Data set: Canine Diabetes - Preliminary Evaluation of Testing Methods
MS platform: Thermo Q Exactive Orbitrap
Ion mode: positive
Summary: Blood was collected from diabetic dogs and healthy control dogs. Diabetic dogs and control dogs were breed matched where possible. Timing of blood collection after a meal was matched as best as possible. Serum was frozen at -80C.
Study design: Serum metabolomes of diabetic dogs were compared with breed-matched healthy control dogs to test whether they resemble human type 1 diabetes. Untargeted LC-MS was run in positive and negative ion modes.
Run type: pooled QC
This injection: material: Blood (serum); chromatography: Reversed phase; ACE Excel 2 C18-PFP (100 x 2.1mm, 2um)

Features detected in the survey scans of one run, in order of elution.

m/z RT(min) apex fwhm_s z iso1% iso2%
195.0732 0.06 5.6e5 1 - - -
143.0672 0.06 5.4e5 1 - - -
115.0976 0.06 4.9e5 1 - - -
115.0612 0.06 4.4e5 1 - - -
196.0572 0.06 4.0e5 1 - - -
194.0782 0.06 3.3e5 1 - - -
101.0821 0.06 3.1e5 1 - - -
169.0829 0.06 3.0e5 1 - - -
100.1119 0.06 2.8e5 1 - - -
126.0660 0.06 2.6e5 1 - - -
138.0772 0.06 2.4e5 1 - - -
213.9821 0.06 1.9e6 1 - - -
126.0771 0.06 1.5e6 1 - - -
127.0613 0.06 1.5e6 1 - - -
780.5517 0.06 1.2e6 1 1 61 -
146.9799 0.06 1.1e6 1 - - -
808.5828 0.06 1.1e6 1 1 59 -
113.0818 0.06 8.4e5 1 - - -
114.0296 0.06 8.3e5 1 - - -
152.0675 0.06 8.1e5 1 - - -
197.0003 0.06 7.6e5 1 - - -
154.0831 0.06 7.5e5 1 - - -
806.5669 0.06 7.4e5 1 1 47 -
170.0780 0.06 7.4e5 1 - - -
200.9953 0.06 7.1e5 1 - - -
836.6132 0.06 6.6e5 1 1 58 -
137.0566 0.06 6.5e5 1 - - -
120.0147 0.06 6.2e5 1 - - -
141.0879 0.06 6.1e5 1 - - -
140.0565 0.06 6.1e5 1 - - -
153.0514 0.06 5.9e5 1 - - -
97.0508 0.06 5.9e5 1 - - -
180.0624 0.06 5.8e5 1 - - -
125.0819 0.06 5.7e5 1 - - -
139.0721 0.06 5.6e5 1 - - -
163.9906 0.06 5.5e5 1 - - -
213.1212 0.06 5.3e5 1 - - -
156.0511 0.06 5.3e5 1 - - -
127.0977 0.06 5.2e5 1 - - -
100.0504 0.06 5.1e5 1 - - -
121.0508 0.06 4.7e5 1 - - -
169.0940 0.06 4.7e5 1 - - -
171.0621 0.06 4.7e5 1 - - -
205.0167 0.06 4.6e5 1 - - -
126.1276 0.06 4.5e5 1 - - -
151.0723 0.06 4.5e5 1 - - -
179.0784 0.06 4.4e5 1 - - -
85.0508 0.06 4.4e5 1 - - -
166.0833 0.06 4.3e5 1 - - -
103.0613 0.06 4.3e5 1 - - -
168.0989 0.06 4.3e5 1 - - -
140.0926 0.06 4.2e5 1 - - -
153.0880 0.06 4.0e5 1 - - -
88.1120 0.06 3.7e5 1 - - -
152.0565 0.06 3.6e5 1 - - -
154.0722 0.06 3.5e5 1 - - -
136.0616 0.06 3.3e5 1 - - -
194.0890 0.06 3.3e5 1 - - -
772.5821 0.06 3.3e5 1 - - -
116.1068 0.06 3.2e5 1 - - -
143.0562 0.06 2.9e5 1 - - -
197.0890 0.06 2.9e5 1 - - -
220.0684 0.06 2.8e5 1 - - -
97.0760 0.06 2.8e5 1 - - -
237.0950 0.06 2.7e5 1 - - -
168.0625 0.06 2.7e5 1 - - -
141.0768 0.06 2.6e5 1 - - -
84.0555 0.06 2.5e5 1 - - -
209.0888 0.06 2.5e5 1 - - -
88.0504 0.06 2.5e5 1 - - -
163.0974 0.06 2.4e5 1 - - -
198.0728 0.06 2.4e5 1 - - -
138.0409 0.06 2.4e5 1 - - -
286.8911 0.06 2.4e5 1 - - -
193.0941 0.06 2.3e5 1 - - -
144.0514 0.06 2.3e5 1 - - -
784.5830 0.07 1.8e6 1 1 41 -
101.0709 0.07 1.8e6 1 - - -
419.7551 0.07 1.4e6 1 2 57 -
85.0760 0.07 1.3e6 1 - - -
282.9097 0.07 1.2e6 1 - - -
139.9876 0.07 1.2e6 1 - - -
420.7624 0.07 1.0e6 1 2 51 -
417.7394 0.07 9.4e5 1 2 44 -
247.1658 0.07 8.5e5 1 - - -
834.5986 0.07 7.4e5 1 1 47 -
431.7539 0.07 6.9e5 1 - - -
100.0137 0.07 6.8e5 1 - - -
432.2624 0.07 6.7e5 1 - - -
101.5085 0.07 6.3e5 1 - - -
782.5643 0.07 6.3e5 1 - - -
369.3503 0.07 6.0e5 1 - - -
242.2834 0.07 5.7e5 1 - - -
794.6056 0.07 5.1e5 1 - - -
105.0420 0.07 4.5e5 1 - - -
418.7429 0.07 4.5e5 1 - - -
430.7473 0.07 4.1e5 1 2 81 -
756.5520 0.07 3.9e5 1 - - -
166.0970 0.07 3.9e5 1 - - -
254.9147 0.07 3.9e5 1 - - -
188.9781 0.07 3.8e5 1 - - -
118.0276 0.07 3.7e5 1 - - -
228.0069 0.07 3.7e5 1 - - -
108.5178 0.07 3.5e5 1 - - -
165.9824 0.07 3.1e5 1 - - -
133.5299 0.07 3.1e5 1 - - -
145.9540 0.07 2.8e5 1 - - -
133.0324 0.07 2.8e5 1 - - -
768.5884 0.07 2.7e5 1 - - -
140.9613 0.07 1.7e6 1 - - -
114.0162 0.07 1.3e6 1 - - -
130.5331 0.07 9.6e5 1 - - -
226.0114 0.07 8.9e5 1 - - -
104.1068 0.07 7.3e5 18 - - -
86.0964 0.07 7.0e5 5 - - -
113.5182 0.07 6.9e5 1 - - -
132.0353 0.07 6.9e5 1 - - -
100.0109 0.07 6.8e5 1 - - -
91.0084 0.07 6.6e5 1 - - -
77.5001 0.07 6.1e5 1 - - -
143.9582 0.07 6.1e5 1 - - -
140.9955 0.07 5.8e5 1 - - -
91.0055 0.07 4.9e5 1 - - -
92.5031 0.07 4.5e5 1 - - -
78.9987 0.07 4.3e5 1 - - -
70.9911 0.07 4.0e5 1 - - -
122.9640 0.07 3.6e5 1 - - -
101.0114 0.07 3.6e5 1 - - -
185.9827 0.07 2.4e5 1 - - -
142.9910 0.07 2.4e5 1 - - -
117.0277 0.07 1.8e6 1 - - -
328.9143 0.07 1.8e6 1 - - -
118.0861 0.07 1.3e6 34 - - -
119.0252 0.07 1.2e6 1 - - -
159.9689 0.07 1.2e6 1 - - -
148.4741 0.07 1.2e6 1 - - -
162.9977 0.07 1.1e6 4 - - -
287.8879 0.07 1.0e6 1 - - -
139.9629 0.07 1.0e6 1 - - -
107.5173 0.07 8.3e5 1 - - -
152.9946 0.07 6.8e5 1 - - -
105.5196 0.07 6.2e5 1 - - -
137.9872 0.07 5.6e5 2 - - -
168.9873 0.07 5.5e5 1 - - -
153.9928 0.07 5.2e5 1 - - -
138.4950 0.07 5.2e5 1 - - -
77.0009 0.07 4.7e5 1 - - -
174.9987 0.07 4.7e5 1 - - -
87.0040 0.07 4.6e5 1 - - -
300.9195 0.07 4.5e5 1 - - -
196.0166 0.07 4.5e5 1 - - -
119.5226 0.07 4.2e5 1 - - -
327.9176 0.07 4.0e5 1 - - -
201.9904 0.07 3.2e5 1 - - -
234.9560 0.07 3.1e5 1 - - -
96.5145 0.07 3.1e5 1 - - -
163.4907 0.07 2.8e5 1 - - -
271.9156 0.07 2.7e5 1 - - -
131.9741 0.07 2.5e5 1 - - -
100.9317 0.07 2.3e5 1 - - -
130.5214 0.07 8.8e5 1 - - -
195.9930 0.07 7.7e5 1 - - -
116.5240 0.07 5.4e5 1 - - -
167.9982 0.07 4.2e5 1 - - -
149.9876 0.07 3.7e5 1 - - -
173.0297 0.07 3.1e5 4 - - -
125.5293 0.07 2.8e5 1 - - -
199.9872 0.08 1.4e6 2 - - -
130.9662 0.08 1.2e6 2 - - -
119.0134 0.08 3.6e5 1 - - -
97.0648 0.13 4.3e5 17 - - -
102.0628 0.14 2.5e5 11 - - -
81.0699 0.15 2.6e5 18 - - -
74.0600 0.15 1.7e6 21 - - -
85.0648 0.15 5.7e5 17 - - -
94.0054 0.15 4.5e5 17 - - -
116.0785 0.15 3.6e5 12 - - -
87.0441 0.16 1.3e6 15 - - -
99.0804 0.16 5.7e5 17 - - -
186.9558 0.16 3.2e5 31 - - -
113.0596 0.16 1.1e6 31 - - -
113.0959 0.16 6.8e5 19 - - -
127.1115 0.17 6.1e5 25 1 10 -
176.9715 0.17 4.4e5 31 - - -
141.1271 0.17 2.7e5 23 - - -
111.0803 0.18 8.5e5 20 - - -
86.0600 0.18 2.8e5 32 - - -
143.1064 0.18 1.5e6 21 - - -
128.0704 0.18 3.1e5 33 - - -
95.0854 0.18 2.7e5 21 - - -
139.1115 0.18 4.7e5 28 1 11 -
109.1011 0.18 4.4e5 25 - - -
85.0284 0.18 4.2e5 31 - - -
125.0959 0.19 8.4e5 27 1 9 -
88.0756 0.19 6.4e5 32 - - -
127.0752 0.19 8.6e5 30 1 9 -
99.0440 0.20 6.7e5 32 1 7 -
171.1375 0.20 4.4e5 29 - - -
117.0545 0.20 4.3e5 30 - - -
102.0912 0.20 3.7e5 34 - - -
157.1220 0.21 8.0e5 28 - - -
157.0857 0.21 3.5e5 31 - - -
131.0701 0.21 2.7e5 31 - - -
185.1531 0.21 2.5e5 29 - - -
123.1167 0.21 2.5e5 27 - - -
200.9952 0.21 7.4e5 27 - - -
114.0549 0.21 5.4e5 30 - - -
125.0596 0.21 3.8e5 29 - - -
155.1063 0.21 3.3e5 31 - - -
102.0548 0.22 3.7e5 32 - - -
111.0439 0.22 3.0e5 29 - - -
141.0908 0.23 6.5e5 31 - - -
119.0814 0.23 1.3e6 23 - - -
143.0700 0.23 4.0e5 31 - - -
129.0546 0.24 4.7e5 30 - - -
88.0392 0.24 3.1e5 29 - - -
139.0752 0.24 3.6e5 31 - - -
153.1270 0.24 2.4e5 28 - - -
103.0389 0.27 2.3e5 29 - - -
177.9794 0.28 3.8e5 25 - - -
115.0389 0.29 3.1e5 29 - - -
99.0552 0.31 3.1e5 33 - - -
100.0391 0.31 2.9e5 32 - - -
120.0235 0.39 4.0e5 27 - - -
130.0078 0.47 2.9e5 28 - - -
150.0139 0.48 4.4e5 26 - - -
89.0345 0.48 2.3e5 29 - - -
122.0191 0.51 4.8e5 25 - - -
139.9820 0.52 7.0e5 28 - - -
136.9530 0.56 6.7e5 18 - - -
157.9735 0.56 2.7e5 25 - - -
118.9424 0.56 9.3e5 19 - - -
139.9631 0.56 4.2e5 27 - - -
135.9452 0.56 2.4e5 24 - - -
203.2225 0.56 7.3e5 9 1 11 -
176.0220 0.58 3.1e5 3 - - -
146.1649 0.59 1.9e6 5 - - -
108.5363 0.59 1.5e6 3 - - -
84.0114 0.59 2.9e5 3 - - -
170.0466 0.59 7.4e5 3 - - -
89.5450 0.59 2.6e5 3 - - -
88.5208 0.59 2.6e5 4 - - -
155.0298 0.59 6.9e5 3 - - -
81.0142 0.59 5.2e5 3 - - -
142.9888 0.59 4.2e5 3 - - -
92.5410 0.59 4.1e5 3 - - -
112.0126 0.59 2.8e5 3 - - -
88.9524 0.59 2.6e5 3 - - -
82.0137 0.60 1.4e6 3 - - -
79.5195 0.60 9.7e5 2 - - -
132.0139 0.60 9.4e5 3 - - -
158.0114 0.60 8.7e5 3 - - -
157.0146 0.60 5.9e5 3 - - -
91.5237 0.60 5.8e5 3 - - -
95.0438 0.60 5.5e5 3 - - -
104.5232 0.60 4.4e5 3 - - -
164.0399 0.60 4.2e5 3 - - -
106.5388 0.60 3.8e5 3 - - -
116.0017 0.60 3.0e5 3 - - -
116.9852 0.60 2.9e5 3 - - -
104.0303 0.60 2.4e5 3 - - -
174.0243 0.60 1.6e6 3 - - -
111.0390 0.60 1.5e6 3 - - -
187.0559 0.60 8.9e5 3 1 12 -
91.0243 0.60 8.6e5 3 - - -
171.0430 0.60 8.3e5 3 1 6 -
147.9893 0.60 6.5e5 3 1 17 -
203.0332 0.60 6.0e5 3 - - -
88.5248 0.60 5.5e5 3 - - -
114.0035 0.60 5.3e5 3 - - -
118.0348 0.60 5.2e5 3 1 10 19
243.0003 0.60 4.6e5 3 - - -
90.0197 0.60 3.5e5 3 - - -
92.0428 0.60 3.0e5 3 - - -
170.0297 0.60 2.7e5 2 - - -
241.9630 0.60 2.3e5 3 - - -
170.0400 0.60 2.3e5 3 - - -
97.0284 0.60 1.2e6 3 - - -
123.0401 0.60 1.2e6 3 1 14 15
97.9912 0.60 9.7e5 3 - - -
190.0018 0.60 6.6e5 3 - - -
93.0153 0.60 5.5e5 3 - - -
100.0291 0.60 5.5e5 4 - - -
70.5142 0.60 5.3e5 2 - - -
142.0346 0.60 4.8e5 3 - - -
94.5455 0.60 4.8e5 3 - - -
243.9961 0.60 4.6e5 3 1 12 -
260.0094 0.60 4.5e5 2 - - -
200.9723 0.60 4.4e5 3 - - -
154.4967 0.60 4.0e5 2 - - -
147.5156 0.60 3.9e5 2 - - -
218.9472 0.60 3.8e5 3 - - -
171.0059 0.60 2.9e5 3 - - -
265.0147 0.60 2.5e5 2 - - -
218.9830 0.61 1.7e6 3 - - -
100.0327 0.61 1.7e6 4 - - -
73.5318 0.61 1.5e6 3 - - -
114.9875 0.61 1.5e6 3 1 13 -
129.9787 0.61 1.1e6 3 - - -
255.9436 0.61 1.0e6 3 - - -
82.0222 0.61 8.3e5 3 - - -
97.5336 0.61 6.9e5 3 - - -
144.9919 0.61 6.5e5 3 - - -
223.9880 0.61 4.7e5 3 1 23 26
71.0291 0.61 4.1e5 3 - - -
154.0356 0.61 3.0e5 3 - - -
74.5305 0.61 2.9e5 2 - - -
163.0024 0.61 2.5e5 3 - - -
124.4998 0.61 2.4e5 3 - - -
257.9764 0.61 1.5e6 3 1 16 16
136.0079 0.61 9.0e5 3 - - -
102.5354 0.61 8.6e5 3 - - -
127.0026 0.61 4.9e5 2 - - -
125.0114 0.61 3.8e5 3 - - -
106.9630 0.61 3.8e5 3 - - -
84.0375 0.61 3.0e5 3 - - -
239.9658 0.61 1.7e6 3 1 17 -
232.9276 0.61 1.6e6 3 - - -
241.9989 0.61 1.5e6 3 - - -
116.0705 0.61 1.3e6 2 1 7 -
219.9840 0.61 5.3e5 3 - - -
198.9394 0.61 5.2e5 3 - - -
273.9541 0.61 4.6e5 3 - - -
214.9169 0.62 1.6e6 3 - - -
234.9604 0.62 1.2e6 3 1 15 -
130.0860 0.62 5.4e5 2 - - -
115.0864 0.62 4.3e5 2 - - -
250.9381 0.62 3.5e5 3 - - -
346.9073 0.62 2.7e5 2 - - -
344.8741 0.62 2.4e5 1 - - -
282.9042 0.62 6.8e5 1 - - -
334.9137 0.62 6.6e5 1 - - -
266.9268 0.62 6.4e5 1 1 15 15
350.8912 0.62 5.1e5 1 - - -
402.9011 0.62 5.0e5 1 - - -
284.9372 0.62 3.8e5 1 - - -
268.9600 0.62 2.6e5 1 1 30 -
211.9839 0.62 2.4e5 1 - - -
170.9573 0.63 1.6e6 1 - - -
156.0418 0.63 1.2e6 2 1 12 8
154.9798 0.63 7.9e5 1 1 15 15
193.9734 0.63 5.9e5 2 - - -
136.9694 0.63 4.7e5 2 - - -
177.9957 0.63 4.4e5 1 - - -
418.8784 0.63 3.3e5 1 - - -
470.8886 0.63 3.0e5 1 - - -
424.8951 0.63 1.5e6 2 1 8 -
340.9308 0.63 1.2e6 2 1 18 14
408.9181 0.63 9.8e5 2 1 19 17
492.8827 0.63 8.1e5 2 1 11 -
560.8698 0.63 5.6e5 2 - - -
476.9059 0.63 4.6e5 2 1 22 16
612.8805 0.63 3.3e5 2 - - -
236.9071 0.63 3.1e5 2 - - -
304.8947 0.63 6.5e5 2 - - -
544.8933 0.63 3.4e5 2 1 25 17
764.8315 0.63 2.8e5 2 - - -
165.0514 0.63 2.6e5 7 - - -
696.8441 0.64 3.9e5 2 - - -
372.8821 0.64 3.4e5 2 - - -
151.0726 0.64 4.6e5 5 - - -
628.8574 0.64 4.5e5 2 - - -
137.0570 0.64 4.4e5 4 - - -
165.0883 0.64 4.1e5 5 1 14 -
139.0363 0.64 3.4e5 5 - - -
167.0674 0.64 3.1e5 4 - - -
124.0367 0.64 3.1e5 5 - - -
179.1037 0.64 2.8e5 4 - - -
440.8693 0.64 3.6e5 2 - - -
92.9808 0.64 2.6e5 4 - - -
668.8684 0.65 2.7e5 2 - - -
778.8380 0.65 2.6e5 1 - - -
582.8610 0.65 1.7e6 1 1 9 10
770.8492 0.65 1.5e6 2 1 11 7
394.8731 0.65 1.5e6 2 - - -
650.8484 0.65 1.3e6 1 1 18 11
718.8361 0.65 1.3e6 1 1 16 9
838.8369 0.65 1.2e6 2 1 20 -
786.8235 0.65 9.8e5 2 1 16 10
854.8110 0.65 8.4e5 1 1 15 13
906.8248 0.65 8.2e5 1 1 17 -
922.7984 0.65 5.5e5 1 1 16 13
676.8560 0.65 5.4e5 1 1 16 -
974.8124 0.65 4.7e5 1 1 20 -
608.8677 0.65 4.3e5 1 - - -
642.8618 0.65 4.1e5 1 - - -
710.8499 0.65 3.8e5 1 - - -
802.7973 0.65 3.6e5 1 - - -
684.8430 0.65 3.5e5 1 1 29 -
600.8803 0.65 3.3e5 1 - - -
744.8426 0.65 3.2e5 1 - - -
990.7858 0.65 3.1e5 1 1 16 -
870.7846 0.65 3.0e5 1 1 26 -
616.8544 0.65 3.0e5 1 1 21 -
820.8198 0.65 2.6e5 1 1 25 -
752.8319 0.65 2.5e5 1 - - -
396.8715 0.65 2.3e5 1 - - -
190.9114 0.66 1.8e6 3 - - -
326.8856 0.66 1.3e6 2 - - -
462.8604 0.66 1.1e6 1 - - -
